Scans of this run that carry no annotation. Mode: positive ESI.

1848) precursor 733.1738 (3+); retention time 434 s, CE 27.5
184.0743 (347)
184.0879 (47)
185.0784 (74)
275.7843 (53)
292.8694 (51)
309.2796 (1000)
359.4694 (54)
419.5990 (68)
435.6224 (66)
851.0338 (81)
962.7740 (75)
1292.1271 (83)

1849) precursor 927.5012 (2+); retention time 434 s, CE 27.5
165.4796 (82)
170.7131 (84)
213.1957 (90)
226.7137 (104)
286.9915 (375)
309.2803 (136)
347.8006 (102)
379.8121 (115)
420.4206 (125)
428.7784 (126)
533.8419 (120)
540.4780 (815)
594.4628 (145)
638.2437 (160)
664.4720 (1000)
723.5467 (814)
727.9689 (155)
879.6014 (146)
927.5057 (208)
956.6547 (191)

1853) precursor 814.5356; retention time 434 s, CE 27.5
91.9490 (447)
91.9542 (214)
146.9821 (385)
184.0736 (1000)
328.1870 (252)
531.9277 (223)

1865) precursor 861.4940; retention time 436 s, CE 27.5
77.8776 (180)
86.0966 (321)
90.1233 (197)
91.9497 (376)
146.9822 (384)
170.1369 (186)
587.9808 (247)
593.4532 (1000)
717.4490 (397)

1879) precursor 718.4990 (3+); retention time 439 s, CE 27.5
175.0957 (82)
184.0732 (69)
201.6834 (56)
251.5926 (69)
277.9926 (67)
309.2794 (1000)
323.7739 (61)
429.3178 (82)
453.4338 (85)
594.4598 (150)
741.3770 (82)
1039.3143 (96)
1804.3562 (101)
1985.6243 (90)

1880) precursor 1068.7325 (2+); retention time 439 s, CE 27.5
148.6212 (111)
177.5308 (113)
184.0730 (223)
204.6086 (120)
223.1289 (124)
309.2796 (1000)
364.2340 (170)
419.6621 (167)
796.5412 (237)

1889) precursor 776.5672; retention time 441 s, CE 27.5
65.9395 (49)
86.0967 (499)
91.9510 (47)
146.9822 (973)
184.0739 (418)
185.0778 (76)
285.2428 (109)
571.4741 (133)
593.4564 (1000)
717.4489 (130)

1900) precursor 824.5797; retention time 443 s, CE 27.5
86.0966 (43)
91.9478 (63)
91.9540 (106)
184.0740 (1000)

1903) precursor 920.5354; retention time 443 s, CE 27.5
86.0967 (250)
146.9823 (431)
489.2394 (40)
647.5052 (54)
669.4876 (1000)
793.4814 (192)
852.5552 (108)

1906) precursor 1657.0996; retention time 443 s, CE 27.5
115.8893 (97)
146.9819 (578)
184.0752 (227)
207.8791 (188)
233.1613 (143)
241.0314 (157)
290.5310 (156)
309.0587 (181)
335.4866 (190)
533.3186 (239)
619.4764 (399)
669.4870 (1000)
793.4865 (352)
798.0779 (260)
902.7869 (229)
1226.3351 (235)

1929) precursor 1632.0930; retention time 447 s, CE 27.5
146.9821 (514)
184.0739 (43)
198.0891 (50)
311.2596 (42)
489.2423 (74)
555.8405 (49)
597.4907 (61)
598.4879 (49)
619.4711 (989)
620.4741 (540)
647.5051 (71)
669.4881 (1000)
670.4904 (815)
743.4688 (263)
744.4677 (157)
793.4739 (220)
794.4794 (222)
802.5363 (179)
803.5441 (144)
852.5514 (134)
853.5584 (136)

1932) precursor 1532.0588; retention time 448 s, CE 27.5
119.2088 (58)
119.4173 (54)
146.9821 (708)
159.6103 (54)
160.5616 (55)
184.0742 (155)
198.0901 (102)
222.2458 (61)
252.6946 (58)
301.3195 (63)
503.5454 (55)
547.4692 (173)
569.4547 (686)
619.4706 (1000)
693.4456 (272)
743.4674 (320)
752.5190 (365)
755.1462 (61)
802.5353 (251)
1251.7700 (64)
1388.7335 (73)

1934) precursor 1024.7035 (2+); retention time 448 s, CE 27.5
181.1646 (69)
196.9013 (84)
239.5900 (94)
247.2877 (101)
267.2925 (96)
309.2795 (1000)
366.0009 (118)
378.7090 (109)
430.2330 (113)
569.4571 (159)
635.6722 (135)
666.1265 (161)
752.5255 (216)
1627.6973 (142)

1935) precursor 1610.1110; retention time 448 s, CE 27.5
184.0739 (1000)
185.0773 (49)

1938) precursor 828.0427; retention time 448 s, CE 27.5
68.0120 (48)
86.0968 (101)
91.9501 (254)
146.9822 (270)
184.0738 (1000)
185.0784 (84)
563.7911 (64)
644.4720 (157)
770.6745 (65)

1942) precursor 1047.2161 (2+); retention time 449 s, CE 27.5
143.8960 (49)
173.9927 (50)
192.6421 (50)
261.0494 (53)
309.2794 (1000)
310.2839 (140)
399.0799 (71)
505.1760 (85)

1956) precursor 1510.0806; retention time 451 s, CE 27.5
184.0740 (1000)

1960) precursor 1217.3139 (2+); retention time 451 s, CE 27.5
170.8801 (66)
233.3329 (76)
342.9409 (104)
393.3101 (114)
597.4909 (136)
619.4716 (1000)
620.4788 (186)
624.5955 (118)
669.4861 (772)
670.4914 (329)
710.0521 (107)
743.4611 (482)
744.4766 (210)
752.5264 (153)
793.4851 (276)
802.5389 (409)
803.5457 (149)
852.5490 (246)
904.9571 (117)
1110.2515 (119)
1261.0703 (143)
2329.2241 (142)

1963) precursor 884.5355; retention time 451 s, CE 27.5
82.9318 (243)
89.0601 (238)
91.9485 (486)
91.9545 (333)
100.9033 (209)
146.9823 (451)
188.0382 (262)
340.6645 (204)
512.3372 (215)
523.2946 (232)
608.1936 (236)
619.4697 (1000)

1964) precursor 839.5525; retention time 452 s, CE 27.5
79.7224 (133)
88.1398 (137)
90.6331 (139)
91.9495 (1000)
150.7551 (144)
158.4764 (146)
158.7458 (130)
167.2985 (168)
184.0739 (888)
307.5808 (158)
336.6390 (154)

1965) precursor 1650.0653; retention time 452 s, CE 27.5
114.0802 (193)
139.0504 (202)
146.9822 (566)
152.4723 (200)
158.3061 (228)
184.0742 (376)
188.8015 (240)
199.2125 (268)
283.6242 (361)
330.2172 (285)
481.1810 (362)
569.4601 (355)
619.4727 (1000)
669.4881 (463)
1157.3276 (456)

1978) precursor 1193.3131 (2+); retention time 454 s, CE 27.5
177.5025 (100)
230.7754 (101)
273.6130 (120)
385.5060 (137)
416.9375 (130)
448.6275 (150)
573.4964 (169)
584.7913 (153)
595.4716 (1000)
619.4702 (798)
620.4817 (212)
643.4745 (256)
645.4909 (428)
669.4914 (443)
719.4728 (500)
743.4709 (273)
744.4731 (152)
778.5425 (597)
793.4860 (230)
802.5350 (257)
852.5737 (155)
1096.7574 (181)

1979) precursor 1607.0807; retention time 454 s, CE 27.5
123.3452 (245)
146.9824 (1000)
150.2349 (280)
151.4739 (314)
154.3844 (293)
216.4781 (294)
217.2169 (281)
349.3332 (395)
364.3683 (460)
554.3754 (431)
595.4761 (515)
619.4750 (905)
620.4772 (687)
633.3121 (450)
643.4720 (541)
1256.4620 (520)
1486.3060 (590)

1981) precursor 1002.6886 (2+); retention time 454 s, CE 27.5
247.2433 (47)
309.2793 (1000)
310.2829 (211)
380.6838 (41)
482.9438 (43)
529.3680 (49)
945.6311 (52)

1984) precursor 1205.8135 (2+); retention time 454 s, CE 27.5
170.1680 (138)
238.5272 (149)
324.0922 (196)
364.5115 (182)
406.1037 (217)
595.4722 (646)
619.4716 (1000)
620.4808 (288)
645.4873 (412)
669.4891 (705)
670.4953 (295)
719.4741 (331)
743.4713 (282)
769.4756 (235)
778.5405 (479)
779.1052 (301)
793.4716 (250)
802.5369 (449)
828.5663 (246)
1098.9088 (286)
1165.1108 (312)

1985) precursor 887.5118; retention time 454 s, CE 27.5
91.9525 (1000)
146.9820 (422)
151.0185 (208)
179.9356 (197)
265.7810 (232)
619.4693 (481)
794.4023 (264)

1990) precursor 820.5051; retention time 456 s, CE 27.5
64.8860 (113)
86.0966 (411)
91.9469 (292)
91.9532 (979)
107.9791 (140)
120.0836 (133)
146.9822 (1000)
184.0740 (701)
364.7433 (150)
547.4735 (187)
569.4553 (791)
631.4521 (158)
642.8069 (171)
642.9154 (165)
670.0572 (179)
693.4507 (339)

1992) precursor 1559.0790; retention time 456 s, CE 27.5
146.9823 (941)
184.0739 (295)
198.0896 (106)
228.8520 (52)
277.4875 (50)
289.8140 (50)
299.3108 (58)
331.8279 (50)
348.4657 (49)
379.6994 (48)
386.1371 (46)
415.1656 (53)
455.8438 (53)
459.3657 (71)
470.8476 (63)
476.3168 (71)
569.4579 (161)
570.4592 (83)
573.4953 (248)
595.4709 (1000)
596.4740 (433)
597.4910 (86)
619.4718 (857)
620.4793 (439)
645.4910 (333)
646.4956 (93)
719.4659 (383)
720.4705 (159)
743.4661 (278)
744.4699 (147)
752.5374 (88)
778.5422 (350)
779.5383 (170)
802.5403 (204)
803.5446 (164)
1391.2750 (76)

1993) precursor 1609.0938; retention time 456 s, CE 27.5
146.9823 (1000)
184.0736 (271)
194.3633 (72)
198.0892 (183)
290.6025 (85)
365.6894 (80)
407.3656 (74)
439.2310 (95)
573.4939 (178)
574.4973 (97)
595.4720 (621)
596.4771 (288)
619.4705 (576)
620.4767 (263)
645.4877 (916)
646.4886 (418)
669.4874 (736)
670.4910 (524)
719.4702 (231)
720.4787 (162)
743.4679 (193)
744.4675 (119)
769.4794 (233)
770.4892 (102)
778.5390 (299)
793.4797 (290)
794.4858 (196)
802.5401 (163)
829.5766 (99)
852.5564 (188)
1170.5448 (110)

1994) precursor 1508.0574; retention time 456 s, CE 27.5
119.2721 (126)
130.2057 (113)
137.9992 (134)
142.5053 (124)
146.9823 (1000)
158.2347 (110)
184.0740 (420)
216.2847 (115)
269.2014 (121)
321.1597 (125)
547.4799 (232)
569.4538 (703)
595.4726 (875)
693.4460 (434)
719.4611 (458)
752.5184 (246)
778.5396 (183)
780.7781 (136)
1321.6913 (143)

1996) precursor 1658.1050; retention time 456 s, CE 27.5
121.0770 (109)
145.5823 (113)
146.9815 (501)
228.5500 (139)
287.8723 (180)
316.1019 (158)
585.8564 (194)
595.4738 (230)
645.4901 (1000)
669.4878 (827)
750.5400 (225)
769.4846 (300)
778.5455 (273)
1637.1881 (291)

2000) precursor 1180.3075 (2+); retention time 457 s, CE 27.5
554.3170 (256)
595.4736 (1000)
643.4722 (348)
669.4862 (264)
719.4645 (565)
778.5496 (577)
831.5307 (289)
1112.8235 (349)
1585.5677 (335)
1601.3639 (321)

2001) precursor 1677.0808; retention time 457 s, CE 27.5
116.3056 (215)
125.4553 (233)
146.9818 (1000)
199.3826 (278)
215.6615 (287)
227.8904 (369)
406.0001 (447)
491.8073 (382)
549.0645 (421)
595.4711 (623)
645.4854 (938)
864.7413 (553)
1247.1073 (717)

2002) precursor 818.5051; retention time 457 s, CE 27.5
86.0968 (108)
91.9480 (139)
91.9545 (160)
136.0237 (41)
162.9564 (90)
184.0740 (1000)
457.4515 (48)

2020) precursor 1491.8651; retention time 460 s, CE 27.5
182.0838 (400)
184.0741 (588)
186.0780 (643)
204.0879 (1000)
297.1041 (357)
1042.8706 (458)
1185.5048 (442)
1205.7266 (437)
1396.8278 (434)
1426.0912 (429)

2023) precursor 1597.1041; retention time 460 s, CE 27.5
114.5615 (66)
119.9999 (57)
130.1804 (58)
134.0490 (60)
146.9821 (719)
184.0738 (601)
198.0886 (101)
211.4727 (83)
393.4654 (101)
423.5970 (107)
491.5989 (101)
505.3644 (108)
537.2297 (108)
595.4725 (539)
596.4777 (214)
619.4713 (236)
645.4868 (1000)
646.4940 (411)
769.4828 (257)
770.4963 (233)
828.5626 (139)

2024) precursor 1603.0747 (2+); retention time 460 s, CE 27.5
224.8737 (225)
231.9032 (195)
509.9225 (361)
512.1876 (323)
595.4733 (875)
596.4782 (812)
645.4869 (1000)
646.4927 (576)
655.9062 (291)
719.4576 (661)
720.4727 (470)
778.5396 (941)
779.5443 (789)
828.5662 (447)
930.8082 (328)
1072.4143 (355)
2102.4033 (392)

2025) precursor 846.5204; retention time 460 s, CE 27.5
86.0966 (381)
91.9477 (75)
91.9538 (177)
146.9822 (1000)
162.9563 (93)
164.9542 (51)
465.2404 (78)
573.4910 (228)
595.4706 (821)
719.4619 (318)
778.5377 (194)

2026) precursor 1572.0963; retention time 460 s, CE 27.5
119.7243 (168)
119.9227 (130)
126.5256 (138)
137.5153 (151)
146.9817 (1000)
146.9923 (156)
184.0731 (833)
214.4473 (190)
232.6503 (214)
260.6219 (189)
266.9432 (257)
272.5933 (198)
297.1875 (216)
485.7310 (277)
538.4980 (299)
573.4919 (364)
581.6284 (268)
595.4739 (781)
620.4708 (339)
645.4891 (836)
719.4760 (310)
746.4773 (319)
769.4847 (337)
778.5388 (573)
828.5580 (360)
1016.0710 (295)

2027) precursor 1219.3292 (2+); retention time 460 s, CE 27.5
169.3833 (98)
170.8891 (90)
171.1977 (141)
205.2132 (115)
217.0115 (111)
401.4065 (175)
421.7221 (153)
454.8307 (130)
595.4753 (161)
619.4691 (309)
620.4735 (187)
645.4842 (1000)
646.4933 (579)
647.4940 (251)
669.4904 (274)
769.4794 (412)
770.4913 (254)
778.5440 (245)
828.5548 (422)
829.5598 (270)
1031.0326 (186)
2321.5637 (220)

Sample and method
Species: Mus musculus
Instrument: Thermo Q Exactive Orbitrap
Study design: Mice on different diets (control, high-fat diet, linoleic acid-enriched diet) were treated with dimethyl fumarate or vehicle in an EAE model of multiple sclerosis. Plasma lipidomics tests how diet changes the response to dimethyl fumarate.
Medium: high-fat diet
Treatment: dimethyl fumarate
Material: blood plasma
This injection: chromatography: Reversed phase; Thermo Acclaim C30 (150 x 2.1mm,3um); sample source: Plasma
Title: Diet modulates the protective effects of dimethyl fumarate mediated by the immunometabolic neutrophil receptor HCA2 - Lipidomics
